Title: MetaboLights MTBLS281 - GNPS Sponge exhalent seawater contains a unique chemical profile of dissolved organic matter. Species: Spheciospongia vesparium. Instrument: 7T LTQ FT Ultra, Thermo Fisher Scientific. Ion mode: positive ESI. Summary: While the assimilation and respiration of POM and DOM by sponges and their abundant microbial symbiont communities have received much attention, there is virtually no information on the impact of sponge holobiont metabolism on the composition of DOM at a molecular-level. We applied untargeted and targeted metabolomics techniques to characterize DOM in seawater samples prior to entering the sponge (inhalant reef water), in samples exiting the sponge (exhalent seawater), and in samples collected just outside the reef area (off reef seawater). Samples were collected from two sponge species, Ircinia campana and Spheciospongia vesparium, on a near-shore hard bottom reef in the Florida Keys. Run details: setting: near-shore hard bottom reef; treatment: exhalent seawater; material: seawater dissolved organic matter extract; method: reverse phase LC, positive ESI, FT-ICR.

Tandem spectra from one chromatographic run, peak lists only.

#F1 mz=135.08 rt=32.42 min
#mz, RA [%]
66.981, 3
79.085, 2
82.038, 7
83.030, 2
93.026, 20
93.945, 27
95.082, 7
104.963, 2
106.923, 43
108.056, 27
115.028, 1
118.973, 6
119.990, 100

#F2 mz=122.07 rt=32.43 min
#mz, RA [%]
54.048, 2
56.083, 1
79.960, 17
80.902, 62
94.099, 48
94.903, 100
104.981, 15
107.085, 11

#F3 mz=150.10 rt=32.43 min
#mz, RA [%]
106.872, 7
108.074, 44
108.915, 41
110.002, 83
122.041, 100
122.870, 83
131.843, 14
133.105, 88
135.033, 21

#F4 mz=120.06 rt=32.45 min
#mz, RA [%]
60.000, 1
67.083, 2
68.006, 16
79.001, 35
91.963, 11
92.914, 100
94.027, 6
105.111, 4

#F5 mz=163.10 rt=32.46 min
#mz, RA [%]
69.034, 6
81.051, 21
91.059, 9
95.057, 27
107.089, 30
109.959, 5
117.008, 13
119.072, 21
120.965, 50
121.904, 66
123.074, 49
135.036, 100
135.910, 65
145.066, 34
145.999, 42
148.049, 16

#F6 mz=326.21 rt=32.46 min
#mz, RA [%]
97.081, 2
147.994, 3
178.226, 5
201.949, 3
211.973, 4
213.091, 4
217.212, 4
225.216, 4
244.072, 3
261.044, 2
266.223, 4
268.095, 4
269.078, 33
270.162, 100
280.706, 2
283.197, 5
284.296, 10
286.319, 3
289.686, 4
290.194, 2
293.034, 3
298.158, 2
308.169, 13
309.089, 4
311.260, 3

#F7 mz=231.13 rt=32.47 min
#mz, RA [%]
109.996, 5
120.974, 10
131.091, 5
137.098, 3
145.926, 6
148.181, 5
158.902, 8
161.112, 3
163.129, 9
170.997, 32
172.223, 6
172.875, 4
174.108, 7
176.952, 3
185.018, 13
187.184, 17
188.227, 9
189.093, 27
190.089, 37
191.059, 34
195.071, 7
202.141, 7
202.991, 100
204.130, 26
212.101, 7
213.257, 31
214.066, 18
216.100, 10

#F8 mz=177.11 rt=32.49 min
#mz, RA [%]
67.922, 4
81.918, 28
83.093, 20
91.028, 2
95.050, 12
97.090, 8
106.915, 6
107.892, 9
108.929, 3
110.021, 4
121.004, 7
122.076, 11
124.000, 2
131.171, 17
133.940, 20
134.921, 84
135.919, 100
136.938, 29
148.963, 59
150.115, 50
159.123, 47
160.175, 38
162.087, 36

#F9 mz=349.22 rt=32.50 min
#mz, RA [%]
132.167, 7
143.959, 6
161.031, 30
180.819, 7
189.070, 9
207.975, 24
212.996, 15
217.246, 23
253.262, 19
259.210, 7
277.139, 12
277.924, 23
278.988, 11
287.117, 7
290.781, 7
293.192, 8
295.084, 5
303.213, 39
305.197, 7
306.281, 16
307.166, 23
309.303, 13
313.205, 7
330.372, 16
331.033, 100
332.364, 10
333.281, 8
334.217, 55

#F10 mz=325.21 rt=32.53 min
#mz, RA [%]
211.986, 2
213.124, 2
268.155, 26
269.167, 100
307.073, 3

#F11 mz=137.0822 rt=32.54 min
#mz, RA [%]
67.933, 3
80.996, 2
94.955, 100
95.865, 4
97.033, 2
108.958, 10
109.930, 22
119.903, 17

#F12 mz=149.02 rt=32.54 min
#mz, RA [%]
80.975, 6
92.995, 25
107.071, 19
108.030, 40
120.928, 57
121.977, 100
130.974, 13
132.103, 11
132.923, 13

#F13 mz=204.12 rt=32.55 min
#mz, RA [%]
94.925, 18
121.124, 12
121.977, 61
124.127, 7
131.977, 9
134.117, 5
135.136, 4
135.949, 5
137.169, 7
138.131, 18
145.024, 14
146.038, 4
148.055, 14
157.827, 10
159.206, 5
159.995, 10
161.099, 40
162.022, 87
163.117, 100
164.125, 27
168.078, 17
172.954, 17
175.014, 35
176.043, 82
177.150, 51
186.048, 48
187.087, 56
189.170, 8

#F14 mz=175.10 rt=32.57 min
#mz, RA [%]
81.910, 2
82.994, 5
102.877, 2
104.977, 7
107.006, 24
109.088, 6
119.008, 22
120.968, 11
133.045, 34
134.032, 100
134.986, 28
145.009, 2
146.110, 2
147.138, 38
148.069, 61
149.124, 1
157.982, 18
160.012, 6
160.914, 1

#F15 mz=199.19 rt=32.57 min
#mz, RA [%]
68.911, 14
69.954, 35
80.948, 16
83.076, 24
83.977, 14
85.948, 21
96.005, 25
98.060, 41
99.994, 21
100.953, 22
107.137, 28
111.065, 28
112.029, 22
114.060, 32
120.967, 34
122.011, 24
129.055, 15
153.151, 24
155.000, 48
157.118, 31
158.921, 45
164.100, 22
167.118, 20
170.965, 92
172.125, 33
172.978, 20
181.090, 100
184.098, 40

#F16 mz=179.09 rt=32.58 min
#mz, RA [%]
90.971, 2
94.035, 1
94.966, 3
105.039, 1
119.116, 1
121.098, 1
123.075, 5
133.067, 7
135.065, 5
135.865, 4
136.983, 100
138.066, 5
151.004, 14
152.088, 3
161.134, 16
162.168, 7
164.034, 2

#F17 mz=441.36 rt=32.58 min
#mz, RA [%]
139.083, 3
146.000, 3
185.952, 6
256.284, 9
276.750, 3
288.056, 37
328.220, 7
353.178, 14
359.251, 23
372.190, 11
382.289, 14
385.051, 29
395.037, 15
395.936, 33
397.004, 14
398.831, 61
400.482, 28
401.081, 13
408.833, 3
414.000, 4
423.241, 100
424.141, 56

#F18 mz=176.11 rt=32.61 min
#mz, RA [%]
81.869, 100
83.118, 3
92.965, 1
107.042, 3
108.133, 4
109.098, 3
119.021, 1
119.961, 2
121.051, 2
122.044, 5
131.079, 2
133.126, 4
133.917, 23
135.102, 27
136.096, 15
147.103, 3
148.111, 35
149.125, 25
158.025, 2
158.963, 19
160.062, 2
161.013, 21

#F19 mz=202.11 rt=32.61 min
#mz, RA [%]
95.861, 3
120.149, 5
133.144, 8
134.058, 21
134.859, 4
155.948, 3
158.060, 10
160.198, 4
160.958, 100
161.934, 38
170.031, 4
173.000, 3
174.059, 64
175.058, 44
175.986, 11
184.167, 16
185.150, 30
187.114, 6

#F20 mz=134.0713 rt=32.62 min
#mz, RA [%]
90.963, 7
92.008, 9
93.068, 100
94.038, 4
106.985, 71
116.909, 14
118.920, 21

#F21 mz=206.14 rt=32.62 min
#mz, RA [%]
83.988, 10
96.047, 4
96.987, 13
106.992, 30
109.910, 10
112.045, 8
124.007, 17
125.135, 10
132.995, 16
135.174, 23
135.982, 33
138.124, 5
139.030, 5
142.169, 17
145.987, 25
150.081, 31
156.117, 5
160.949, 10
163.136, 100
163.996, 78
165.058, 55
166.027, 7
176.067, 16
178.068, 70
179.167, 4
187.986, 38
189.131, 11
191.124, 18

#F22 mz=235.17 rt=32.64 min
#mz, RA [%]
74.949, 2
109.133, 2
138.143, 2
139.114, 1
148.951, 3
150.998, 11
154.121, 5
162.918, 4
176.148, 3
176.995, 2
179.088, 100
180.160, 2
189.161, 9
190.945, 1
192.161, 3
193.114, 7
194.112, 1
207.050, 19
207.948, 5
216.983, 19
218.091, 7

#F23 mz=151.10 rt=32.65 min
#mz, RA [%]
67.935, 3
70.068, 2
80.993, 6
81.983, 8
83.030, 2
84.938, 2
91.110, 2
93.031, 2
94.855, 31
97.032, 2
104.890, 2
106.132, 1
107.094, 14
108.921, 39
109.994, 73
110.991, 100
122.061, 7
123.026, 34
123.966, 51
132.993, 20
133.977, 22

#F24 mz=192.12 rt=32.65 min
#mz, RA [%]
91.008, 3
106.978, 2
108.050, 2
109.942, 100
111.002, 4
111.987, 5
119.111, 3
119.970, 1
121.977, 3
124.860, 1
131.906, 4
133.055, 7
136.059, 5
137.045, 5
145.959, 1
148.158, 2
149.165, 8
149.974, 24
151.070, 38
152.032, 21
163.067, 1
164.077, 20
165.106, 21
174.077, 6
175.037, 32
177.163, 2

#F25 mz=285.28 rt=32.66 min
#mz, RA [%]
89.080, 25
94.890, 21
105.089, 14
136.006, 20
153.142, 10
163.080, 25
174.990, 26
178.956, 26
185.125, 13
187.140, 17
188.122, 11
210.927, 52
215.052, 42
215.822, 9
216.788, 14
219.041, 18
225.259, 15
229.273, 29
237.095, 21
238.961, 34
241.283, 36
242.123, 32
243.158, 42
244.306, 17
245.040, 71
249.211, 19
257.075, 100
266.912, 41

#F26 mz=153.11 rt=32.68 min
#mz, RA [%]
59.037, 4
71.048, 7
71.915, 4
84.900, 3
95.090, 2
98.933, 6
106.982, 8
108.032, 3
108.954, 10
110.004, 57
110.992, 69
111.977, 98
117.052, 2
124.968, 44
125.953, 45
135.064, 100
136.048, 46
137.833, 3

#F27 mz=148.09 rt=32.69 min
#mz, RA [%]
78.947, 7
105.044, 23
105.985, 10
107.106, 100
120.022, 83
120.919, 78
129.895, 26
131.085, 11
132.980, 18

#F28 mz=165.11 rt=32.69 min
#mz, RA [%]
69.998, 3
80.948, 4
83.049, 1
95.011, 15
95.931, 5
97.038, 2
97.864, 2
98.942, 2
106.999, 3
108.976, 39
111.042, 3
119.075, 15
121.036, 9
122.078, 23
123.081, 41
124.076, 54
124.899, 17
136.007, 12
137.015, 100
138.067, 12
147.145, 30
148.019, 30

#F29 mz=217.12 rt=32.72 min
#mz, RA [%]
85.113, 4
96.039, 3
107.124, 1
107.953, 4
109.999, 9
123.043, 4
133.045, 22
134.168, 8
134.897, 18
147.948, 5
149.138, 11
158.868, 1
161.028, 22
163.068, 6
171.053, 15
172.221, 3
173.129, 24
174.043, 17
175.066, 100
175.990, 49
177.058, 30
188.202, 2
189.092, 50
190.083, 39
199.145, 59
200.132, 18
200.928, 5
202.075, 17

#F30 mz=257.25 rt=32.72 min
#mz, RA [%]
88.915, 8
101.058, 7
102.960, 43
145.028, 35
151.192, 7
159.048, 16
163.151, 27
167.039, 14
175.112, 10
179.080, 8
183.237, 27
186.006, 24
187.109, 37
195.101, 23
197.235, 20
201.116, 44
210.913, 37
213.880, 41
215.051, 57
215.926, 34
217.145, 39
225.045, 14
228.942, 80
230.040, 72
239.093, 100
240.276, 75
241.040, 21
242.069, 12
